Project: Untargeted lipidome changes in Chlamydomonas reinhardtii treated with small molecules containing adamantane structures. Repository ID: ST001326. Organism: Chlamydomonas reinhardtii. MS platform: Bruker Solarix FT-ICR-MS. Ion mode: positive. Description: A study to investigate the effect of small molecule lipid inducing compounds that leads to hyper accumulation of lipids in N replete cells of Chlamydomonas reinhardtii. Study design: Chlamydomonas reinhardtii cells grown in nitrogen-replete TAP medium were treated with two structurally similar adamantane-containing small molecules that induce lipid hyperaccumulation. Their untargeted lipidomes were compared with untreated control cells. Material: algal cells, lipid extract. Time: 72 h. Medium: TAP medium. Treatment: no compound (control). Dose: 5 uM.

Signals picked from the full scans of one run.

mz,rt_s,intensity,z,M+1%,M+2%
1669.926,1360,6.6e6,1,131,107
302.489,1360,3.6e6,-,-,-
1491.982,1360,2.1e6,1,61,-
226.871,1360,2.0e6,-,-,-
1125.525,1360,2.0e6,-,-,-
780.518,1361,5.5e6,-,-,-
780.492,1361,3.8e6,1,50,-
1123.524,1361,3.6e6,-,-,-
1817.680,1361,2.7e6,-,-,-
780.449,1361,2.3e6,-,-,-
784.560,1361,2.1e6,-,-,-
771.454,1361,1.9e6,-,-,-
1632.948,1361,5.7e6,1,112,-
752.485,1361,5.3e6,-,-,-
1123.419,1361,3.0e6,1,91,52
2031.072,1361,2.9e6,-,-,-
1944.713,1361,2.9e6,-,-,-
767.321,1361,2.9e6,-,-,-
967.544,1361,2.5e6,1,61,-
1522.947,1361,2.5e6,-,-,-
780.401,1361,2.2e6,-,-,-
955.414,1361,2.0e6,-,-,-
903.497,1362,4.7e6,1,69,-
363.237,1363,4.5e6,2,43,-
955.508,1363,3.9e6,-,-,-
363.260,1363,3.4e6,2,47,-
781.520,1363,2.2e6,-,-,-
811.596,1363,3.9e6,1,44,-
1670.813,1363,3.4e6,-,-,-
363.286,1363,2.7e6,2,48,-
2032.081,1363,2.5e6,1,83,-
1813.762,1364,7.0e6,-,-,-
1818.929,1364,3.8e6,-,-,-
1632.822,1364,3.1e6,1,101,80
811.563,1364,2.7e6,1,47,-
1123.564,1364,2.7e6,-,-,-
1816.769,1365,7.4e6,1,46,23
1815.598,1365,4.7e6,1,78,-
742.525,1365,4.5e6,1,47,-
453.777,1366,3.8e6,1,25,-
1923.862,1366,3.1e6,-,-,-
736.469,1366,2.6e6,1,42,-
742.487,1366,1.9e6,-,-,-
376.261,1367,3.3e6,2,48,-
454.755,1367,3.0e6,-,-,-
925.415,1367,2.1e6,-,-,-
1817.927,1367,8.0e6,-,-,-
925.499,1367,4.0e6,1,75,-
1124.560,1367,2.3e6,-,-,-
1814.767,1368,9.9e6,1,97,-
956.503,1368,3.7e6,1,53,-
376.294,1368,2.2e6,-,-,-
773.472,1368,2.1e6,-,-,-
1660.836,1369,6.2e6,-,-,-
376.243,1369,5.2e6,2,46,-
908.205,1369,2.7e6,-,-,-
376.268,1369,2.4e6,2,49,-
773.497,1369,2.0e6,1,49,-
726.486,1369,7.4e6,1,50,-
1814.607,1369,6.4e6,-,-,-
384.261,1369,6.3e6,-,-,-
768.390,1369,5.2e6,-,-,-
770.479,1369,5.0e6,-,-,-
1940.540,1369,4.4e6,-,-,-
1944.727,1369,2.8e6,-,-,-
256.184,1369,2.4e6,-,-,-
1657.818,1370,1.0e7,1,134,-
994.473,1370,4.5e6,-,-,-
589.455,1370,3.2e6,1,55,-
1658.061,1370,2.7e6,-,-,-
837.528,1371,6.0e6,-,-,-
1658.728,1371,4.8e6,1,81,49
1658.426,1371,4.7e6,1,79,45
384.304,1371,4.3e6,2,48,-
1523.959,1371,3.2e6,1,87,-
1745.028,1371,2.1e6,1,72,-
1518.565,1371,4.6e6,1,97,52
589.470,1371,4.3e6,-,-,-
384.778,1371,3.1e6,2,30,-
256.174,1371,2.8e6,3,43,-
1659.833,1372,1.1e7,-,-,-
1512.971,1372,9.0e6,1,90,-
1506.934,1372,3.0e6,1,86,46
836.524,1373,1.1e7,-,-,-
836.467,1373,1.0e7,1,55,-
762.440,1373,5.1e6,1,44,-
418.275,1373,4.2e6,2,47,-
573.454,1373,4.0e6,1,54,-
769.392,1373,3.1e6,1,33,-
1661.839,1373,2.7e6,1,43,-
384.762,1373,2.6e6,-,-,-
453.754,1373,1.0e7,2,66,-
384.269,1373,8.5e6,2,44,-
762.397,1373,6.3e6,1,44,-
809.564,1373,5.4e6,1,79,-
1651.394,1373,4.0e6,1,108,73
1651.694,1373,3.8e6,-,-,-
1944.747,1373,2.9e6,-,-,-
381.233,1373,2.6e6,2,42,-
754.492,1373,2.3e6,-,-,-
1817.308,1373,2.1e6,-,-,-
590.474,1373,2.1e6,-,-,-
838.532,1373,2.1e6,-,-,-
418.305,1373,2.1e6,2,51,-
1651.793,1374,1.1e7,1,119,86
908.280,1374,8.2e6,-,-,-
573.475,1374,5.5e6,1,43,-
763.470,1374,4.7e6,1,31,-
726.470,1374,2.9e6,1,54,-
302.823,1374,2.5e6,3,30,-
830.567,1374,2.4e6,-,-,-
226.875,1374,2.3e6,-,-,-
1653.030,1375,3.2e6,-,-,-
809.533,1375,2.7e6,-,-,-
302.497,1375,2.5e6,3,62,-
384.293,1375,2.4e6,-,-,-
1932.169,1375,5.5e6,-,-,-
1654.799,1375,4.8e6,-,-,-
745.479,1375,4.2e6,1,48,-
302.504,1375,3.9e6,3,59,-
256.209,1375,2.0e6,3,45,-
1813.607,1376,4.4e6,-,-,-
1813.290,1376,4.0e6,1,169,-
763.485,1377,4.5e6,1,36,-
1936.341,1377,6.0e6,-,-,-
1940.530,1377,4.6e6,-,-,-
1923.873,1377,2.9e6,-,-,-
1899.886,1378,1.9e6,-,-,-
1562.987,1379,3.8e6,1,86,52
1556.957,1380,2.7e6,1,105,-
992.472,1381,9.6e6,1,75,-
1936.361,1381,5.8e6,-,-,-
302.538,1381,3.7e6,3,69,-
908.651,1381,2.1e6,-,-,-
453.792,1381,8.1e6,2,71,-
1932.189,1381,5.5e6,-,-,-
1735.984,1381,3.2e6,1,153,-
1718.397,1381,2.4e6,1,141,102
1101.505,1381,2.1e6,1,87,52
647.518,1381,2.0e6,-,-,-
939.349,1382,9.1e6,1,76,38
992.389,1382,6.8e6,1,78,42
1048.669,1382,3.9e6,1,77,-
937.534,1382,3.1e6,1,77,-
1721.756,1382,2.7e6,1,49,-
768.387,1382,2.4e6,-,-,-
384.262,1382,2.1e6,-,-,-
1718.753,1383,5.3e6,1,132,-
406.303,1383,4.5e6,2,48,-
1821.998,1383,3.8e6,-,-,-
1822.863,1383,3.3e6,1,80,-
942.437,1383,2.6e6,-,-,-
906.466,1383,2.4e6,-,-,-
1048.555,1383,2.2e6,-,-,-
939.284,1383,2.2e6,1,73,-
270.876,1383,2.1e6,-,-,-
992.535,1383,7.0e6,1,67,44
406.268,1383,6.6e6,2,41,-
906.551,1383,4.5e6,-,-,-
1640.913,1383,3.9e6,1,95,53
1123.606,1383,3.6e6,1,108,-
880.588,1383,2.9e6,1,50,-
647.051,1383,2.4e6,-,-,-
1732.509,1383,2.1e6,-,-,-
406.257,1384,5.9e6,2,40,-
1070.384,1384,2.1e6,-,-,-
1641.032,1385,1.0e7,1,99,64
1606.976,1385,7.9e6,1,91,55
1624.002,1385,6.6e6,1,84,53
1070.599,1385,5.6e6,1,83,48
1693.053,1385,2.9e6,1,80,-
1606.857,1385,2.8e6,1,82,-
270.849,1385,2.1e6,-,-,-
1640.827,1385,2.0e6,1,111,72
1823.000,1385,4.5e6,1,78,46
941.481,1385,4.1e6,-,-,-
469.727,1385,4.0e6,2,76,-
1693.552,1385,2.6e6,-,-,-
1744.038,1385,2.3e6,-,-,-
995.537,1385,2.0e6,-,-,-
939.479,1386,9.8e6,-,-,-
1726.872,1386,6.1e6,1,101,64
1124.527,1386,2.9e6,1,60,-
1070.479,1386,2.7e6,1,92,-
931.491,1386,2.6e6,-,-,-
1730.045,1387,4.6e6,1,31,-
233.148,1387,3.3e6,-,-,-
1744.564,1387,2.8e6,2,126,-
905.460,1387,4.5e6,-,-,-
310.866,1387,3.7e6,3,47,-
1726.475,1387,3.1e6,1,111,-
1000.550,1387,2.6e6,1,56,-
1744.917,1387,2.3e6,1,68,-
940.483,1388,7.2e6,-,-,-
1667.040,1388,2.5e6,1,91,62
800.580,1388,2.5e6,-,-,-
1651.017,1388,2.1e6,1,60,-
1796.083,1388,2.0e6,1,78,-
1729.043,1389,1.0e7,-,-,-
310.858,1389,5.2e6,3,50,-
233.153,1389,4.1e6,-,-,-
310.882,1389,3.2e6,3,32,-
1000.615,1389,2.3e6,-,-,-
1846.853,1389,2.2e6,1,119,66
310.851,1389,2.1e6,-,-,-
1796.587,1389,1.9e6,-,-,-
840.547,1389,3.0e6,-,-,-
1728.485,1389,2.1e6,-,-,-
838.471,1390,7.7e6,1,52,21
310.909,1390,5.7e6,3,57,-
310.874,1390,5.6e6,3,43,-
931.527,1391,1.1e7,-,-,-
903.449,1391,9.9e6,1,59,-
794.487,1391,5.9e6,-,-,-
933.684,1391,5.2e6,-,-,-
931.434,1391,4.9e6,-,-,-
937.554,1391,3.6e6,1,58,-
451.738,1391,2.4e6,-,-,-
862.611,1391,2.2e6,1,57,-
838.412,1391,7.1e6,1,49,15
1936.316,1391,6.0e6,-,-,-
1847.098,1391,5.8e6,1,109,64
1753.047,1391,5.1e6,1,120,61
931.363,1391,3.2e6,-,-,-
1016.610,1391,2.2e6,1,77,-
1000.657,1392,3.6e6,1,64,-
1944.716,1392,2.9e6,-,-,-
419.248,1392,2.4e6,2,50,-
937.458,1392,2.3e6,-,-,-
702.491,1392,2.0e6,-,-,-
1848.970,1392,1.9e6,-,-,-
903.379,1393,6.9e6,1,58,-
919.438,1393,3.8e6,1,70,-
988.615,1393,3.1e6,1,65,-
921.529,1393,2.9e6,-,-,-
959.521,1393,2.9e6,1,45,-
836.571,1393,2.1e6,-,-,-
676.455,1393,3.6e6,-,-,-
795.489,1393,2.9e6,-,-,-
647.025,1393,2.5e6,-,-,-
752.487,1393,2.3e6,1,59,-
794.435,1394,7.4e6,1,53,15
676.475,1394,5.0e6,1,52,-
931.489,1394,4.1e6,-,-,-
1683.059,1394,3.5e6,1,94,64
384.268,1394,2.5e6,2,46,-
773.495,1394,2.2e6,-,-,-
1709.059,1394,2.0e6,1,120,-
1682.936,1394,1.9e6,-,-,-
903.493,1395,1.1e7,1,65,-
917.547,1395,8.0e6,1,63,-
754.501,1395,7.1e6,-,-,-
397.255,1395,2.7e6,2,56,-
676.411,1395,3.0e6,1,45,-
1004.605,1396,9.7e6,1,62,25
939.475,1396,8.2e6,-,-,-
919.487,1396,6.5e6,1,70,25
917.505,1396,5.1e6,1,62,-
1004.503,1396,5.0e6,1,73,28
1004.419,1396,3.2e6,1,69,26
949.532,1396,3.0e6,1,62,-
1683.942,1396,2.0e6,-,-,-
866.457,1396,2.0e6,-,-,-
865.497,1397,5.2e6,1,57,22
813.611,1397,3.8e6,1,62,21
919.367,1397,3.7e6,1,63,-
937.516,1397,2.2e6,-,-,-
865.457,1397,2.6e6,1,62,-
1071.549,1397,1.9e6,1,59,-
1940.545,1398,4.6e6,-,-,-
964.451,1398,2.3e6,-,-,-
364.260,1400,3.6e6,2,52,-
891.496,1401,9.2e6,1,70,-
364.245,1401,7.9e6,2,47,-
786.572,1401,3.2e6,1,50,-
1936.350,1401,5.8e6,-,-,-
891.347,1401,3.9e6,1,73,-
730.487,1401,3.5e6,-,-,-
1923.885,1401,3.1e6,-,-,-
891.460,1402,5.8e6,1,72,-
1170.589,1402,2.8e6,1,75,-
977.582,1402,2.7e6,-,-,-
702.419,1403,3.4e6,1,48,-
744.492,1403,2.7e6,1,49,-
776.468,1403,7.1e6,1,52,16
777.544,1403,6.3e6,-,-,-
744.518,1403,2.7e6,1,48,-
905.391,1403,2.5e6,1,66,-
814.593,1403,2.3e6,-,-,-
702.472,1404,5.6e6,-,-,-
754.381,1404,4.6e6,-,-,-
903.496,1404,4.5e6,-,-,-
976.579,1404,3.1e6,-,-,-
772.517,1404,2.8e6,-,-,-
364.293,1404,2.6e6,2,43,-
775.493,1404,2.3e6,-,-,-
976.479,1404,2.0e6,-,-,-
364.268,1405,2.6e6,2,51,-
869.494,1405,2.1e6,-,-,-
388.269,1405,3.4e6,2,47,-
1645.860,1405,2.3e6,-,-,-
577.476,1405,2.3e6,-,-,-
913.677,1405,2.0e6,1,57,-
885.489,1406,8.1e6,-,-,-
777.561,1406,6.7e6,-,-,-
776.517,1406,6.5e6,1,50,-
577.491,1406,4.5e6,1,45,-
744.542,1406,3.5e6,1,51,-
869.529,1406,2.9e6,1,65,-
840.579,1406,2.7e6,-,-,-
963.549,1407,8.2e6,1,61,27
958.439,1407,4.9e6,1,57,19
948.558,1407,4.2e6,1,72,-
738.512,1407,3.9e6,-,-,-
907.406,1407,3.6e6,1,65,-
905.465,1407,3.0e6,-,-,-
963.374,1407,2.5e6,1,69,-
970.610,1407,2.5e6,1,73,-
947.556,1407,2.2e6,-,-,-
754.625,1407,1.9e6,-,-,-
958.516,1407,7.9e6,1,51,-
772.541,1407,6.9e6,-,-,-
922.607,1407,1.9e6,-,-,-
479.274,1408,2.4e6,2,54,-
1527.988,1408,2.4e6,1,101,54
951.567,1408,2.1e6,-,-,-
577.507,1409,8.8e6,1,47,-
837.527,1409,8.3e6,-,-,-
1172.611,1409,7.5e6,1,82,51
963.452,1409,3.6e6,-,-,-
1691.890,1409,3.0e6,-,-,-
1048.630,1409,2.5e6,1,62,-
739.514,1409,1.9e6,-,-,-
573.476,1409,3.0e6,1,44,73
837.390,1409,2.8e6,-,-,-
1110.552,1409,2.1e6,-,-,-
1607.531,1409,1.9e6,-,-,-
1691.020,1410,8.3e6,1,100,58
1620.981,1410,7.1e6,-,-,-
838.619,1410,6.3e6,-,-,-
1645.792,1410,4.7e6,-,-,-
1490.980,1410,4.3e6,1,84,-
1522.592,1410,2.5e6,1,94,-
591.486,1410,1.9e6,-,-,-
1606.526,1410,1.9e6,3,160,-
1574.961,1411,7.7e6,1,89,45
1109.672,1411,7.7e6,1,89,46
932.570,1411,4.7e6,-,-,-
1613.935,1411,4.6e6,1,114,-
838.536,1411,4.4e6,-,-,-
754.651,1411,3.0e6,1,56,-
1172.473,1411,2.4e6,1,64,-
1729.402,1411,2.3e6,1,115,84
907.468,1411,2.2e6,-,-,-
728.382,1411,2.0e6,-,-,-
385.271,1411,8.9e6,2,41,-
427.249,1411,7.6e6,2,46,-
837.502,1411,7.6e6,1,46,-
837.453,1411,5.8e6,1,49,-
427.265,1411,3.8e6,2,43,-
385.313,1411,3.6e6,2,45,-
256.846,1411,2.5e6,-,-,-
949.472,1411,2.0e6,-,-,-
770.395,1412,1.2e7,1,52,13
385.279,1412,1.1e7,2,38,-
871.402,1412,1.0e7,1,58,-
435.746,1412,6.8e6,2,54,-
854.347,1412,5.9e6,1,50,-
838.593,1412,5.8e6,-,-,-
1936.402,1412,5.7e6,-,-,-
1732.769,1412,4.6e6,-,-,-
963.518,1412,4.5e6,1,56,-
959.587,1412,3.6e6,-,-,-
427.279,1412,3.2e6,2,47,-
1645.463,1412,3.0e6,-,-,-
385.301,1412,2.6e6,-,-,-
1729.662,1412,2.6e6,1,127,-
947.531,1412,2.5e6,-,-,-
385.244,1412,2.4e6,-,-,-
981.567,1412,2.3e6,-,-,-
256.852,1412,2.1e6,-,-,-
1583.961,1412,2.0e6,-,-,-
1517.003,1413,8.5e6,1,96,50
728.493,1413,7.0e6,1,52,-
872.336,1413,3.7e6,-,-,-
435.777,1413,3.3e6,2,48,-
1668.955,1413,2.3e6,-,-,-
1729.869,1413,5.8e6,1,121,-
1932.224,1413,5.4e6,-,-,-
1940.585,1413,4.8e6,-,-,-
839.491,1413,4.6e6,-,-,-
918.525,1413,4.1e6,-,-,-
903.508,1413,3.7e6,1,74,-
251.503,1413,3.6e6,-,-,-
435.763,1413,3.2e6,2,58,-
1508.029,1413,3.0e6,-,-,-
1944.799,1413,2.9e6,-,-,-
885.312,1413,2.6e6,-,-,-
738.383,1413,2.2e6,-,-,-
764.412,1414,5.0e6,1,48,-
